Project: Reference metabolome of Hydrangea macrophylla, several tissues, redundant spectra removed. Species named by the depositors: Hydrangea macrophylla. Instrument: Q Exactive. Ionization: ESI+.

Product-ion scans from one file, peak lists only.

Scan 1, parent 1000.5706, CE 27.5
(81.0342,4) (136.0618,100) (267.1590,6) (313.2736,6) (505.3890,4)

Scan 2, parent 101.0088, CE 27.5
(55.0551,5) (56.0504,45) (56.9656,9) (57.0456,5) (58.9616,5) (59.0612,100) (60.0452,29) (60.9585,9) (74.0608,6) (83.0611,10) (84.0450,11) (101.0089,8)

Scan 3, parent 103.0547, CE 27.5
(53.0395,17) (59.0612,7) (71.0136,94) (95.0497,42) (103.0547,100)

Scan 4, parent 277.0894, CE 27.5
(119.0196,1) (121.0168,1) (189.0424,1) (277.0893,100)

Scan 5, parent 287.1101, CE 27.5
(56.9657,1) (61.0294,1) (65.9883,1) (69.0344,1) (70.9150,1) (73.0288,1) (85.0290,2) (98.9758,1) (119.0189,1) (143.0191,1) (146.0228,1) (161.0294,2) (173.0302,1) (206.0570,1) (287.1101,100)

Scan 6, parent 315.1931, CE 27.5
(57.0705,1) (81.0705,1) (98.9758,1) (116.9858,1) (134.9968,1) (227.7720,1) (289.0946,1) (310.7749,1) (315.1932,100)

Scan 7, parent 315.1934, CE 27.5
(55.0552,1) (56.9655,3) (67.0549,2) (69.0705,2) (79.0549,2) (81.0705,1) (91.0548,1) (93.0708,1) (95.0497,1) (95.0859,2) (97.0653,2) (98.9761,1) (105.0704,2) (107.0860,1) (116.9858,2) (119.0856,1) (119.1261,1) (121.0646,1) (121.1015,1) (133.1008,1) (134.9965,2) (155.9159,1) (161.1324,1) (170.8554,1) (201.1273,1) (268.9391,1) (315.1931,100)

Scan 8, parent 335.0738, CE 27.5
(56.9473,7) (74.0310,9) (335.0695,100)

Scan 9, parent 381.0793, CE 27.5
(69.7026,14) (91.2685,2) (107.8994,3) (111.7808,2) (121.6740,2) (381.0794,100)

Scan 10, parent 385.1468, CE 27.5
(70.0131,1) (160.1120,1) (178.1231,1) (223.0949,1) (224.1283,1) (385.1468,100)

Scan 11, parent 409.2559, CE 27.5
(55.0550,1) (56.9655,1) (67.0552,1) (69.0706,1) (79.0549,1) (81.0706,1) (83.0496,1) (91.0550,1) (93.0703,1) (95.0495,1) (95.0862,2) (97.1014,1) (105.0702,1) (107.0859,1) (109.1013,1) (119.0858,1) (121.1013,1) (123.1169,1) (131.0853,1) (133.1011,1) (135.1169,1) (145.1013,1) (157.1016,1) (159.1173,1) (331.1580,1) (349.1693,2) (367.1800,1) (409.2560,100)

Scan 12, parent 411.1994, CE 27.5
(55.0550,1) (57.0343,1) (67.0549,1) (69.0344,1) (79.0550,1) (81.0342,1) (81.0707,1) (83.0498,1) (84.0815,1) (85.0289,1) (91.0549,1) (93.0705,1) (95.0496,1) (95.0862,1) (105.0701,1) (107.0495,2) (107.0860,1) (119.0857,1) (123.0445,1) (131.0855,1) (133.1017,1) (203.0523,2) (231.1361,1) (249.1465,1) (273.1493,1) (301.1447,1) (375.1794,1) (411.1989,100)

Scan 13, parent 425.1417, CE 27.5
(70.0658,1) (84.0451,1) (86.0969,1) (91.0549,3) (120.0816,1) (132.1013,2) (136.0758,3) (137.0787,1) (173.7852,1) (191.0695,1) (197.8318,1) (211.9943,1) (293.0984,2) (342.0987,1) (425.1404,100)

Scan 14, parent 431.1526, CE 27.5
(56.9656,1) (63.9941,1) (69.0343,1) (70.0658,1) (84.0451,1) (85.0290,2) (86.0971,1) (91.0579,1) (97.0288,1) (98.9848,1) (105.9178,1) (116.9861,1) (124.0396,1) (126.0551,2) (153.0560,1) (155.8203,1) (161.0310,1) (167.0702,1) (177.0054,1) (269.0982,1) (320.7700,1) (328.9340,1) (335.7930,1) (371.0451,1) (431.1525,100)

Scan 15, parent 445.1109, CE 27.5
(69.8867,3) (85.0288,8) (95.9875,3) (98.9759,6) (104.0009,4) (122.0713,4) (139.0394,5) (218.9577,4) (298.0887,4) (314.7347,4) (407.0771,4) (445.1123,100)

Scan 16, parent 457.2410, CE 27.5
(69.0342,1) (70.0658,1) (72.0815,1) (73.0291,1) (81.0704,1) (84.0814,1) (85.0292,1) (86.0970,1) (91.0548,1) (98.9758,1) (105.0703,1) (107.0860,1) (119.0859,1) (121.0654,1) (133.1014,1) (137.0597,1) (147.0554,1) (191.1441,1) (271.1010,2) (272.1069,1) (277.1770,1) (295.1872,1) (439.2326,1) (457.2409,100)

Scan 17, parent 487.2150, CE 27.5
(97.0651,1) (163.0390,1) (260.0988,1) (269.1249,1) (325.1614,2) (487.2151,100)

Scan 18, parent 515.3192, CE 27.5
(67.0550,1) (81.0705,1) (95.0859,1) (515.3192,100)

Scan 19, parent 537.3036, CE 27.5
(203.0524,1) (537.3037,100)

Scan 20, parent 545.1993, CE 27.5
(69.0344,1) (70.0659,1) (86.0969,1) (97.0288,1) (97.0655,1) (515.1882,2) (527.1953,1) (545.1993,100)

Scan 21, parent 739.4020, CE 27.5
(83.0656,1) (95.0861,2) (101.9031,1) (107.0859,1) (119.0855,1) (133.1014,1) (138.0860,1) (177.9838,1) (267.9478,1) (301.9032,1) (739.3987,100)

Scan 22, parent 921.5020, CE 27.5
(67.0551,5) (85.0289,5) (109.1015,4) (413.1764,7) (497.3083,5) (575.2314,10) (659.3607,5) (831.4706,100) (832.4742,6) (921.5013,13)

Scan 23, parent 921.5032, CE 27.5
(405.1358,4) (413.1777,8) (497.3085,5) (575.2308,10) (659.3596,5) (831.4706,100) (832.4734,6) (921.4934,18)

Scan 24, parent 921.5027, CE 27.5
(85.0290,5) (97.0289,4) (405.1365,5) (413.1778,8) (497.3084,5) (575.2307,10) (659.3600,6) (831.4705,100) (832.4731,4) (921.4988,9)

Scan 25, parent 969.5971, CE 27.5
(217.0747,4) (331.1577,36) (349.1685,77) (367.1791,42) (372.1844,8) (390.1952,7) (641.3724,4) (659.3825,100)

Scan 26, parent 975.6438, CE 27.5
(217.0744,5) (333.1732,17) (351.1841,79) (369.1948,73) (374.2006,7) (392.2106,10) (663.4140,100)
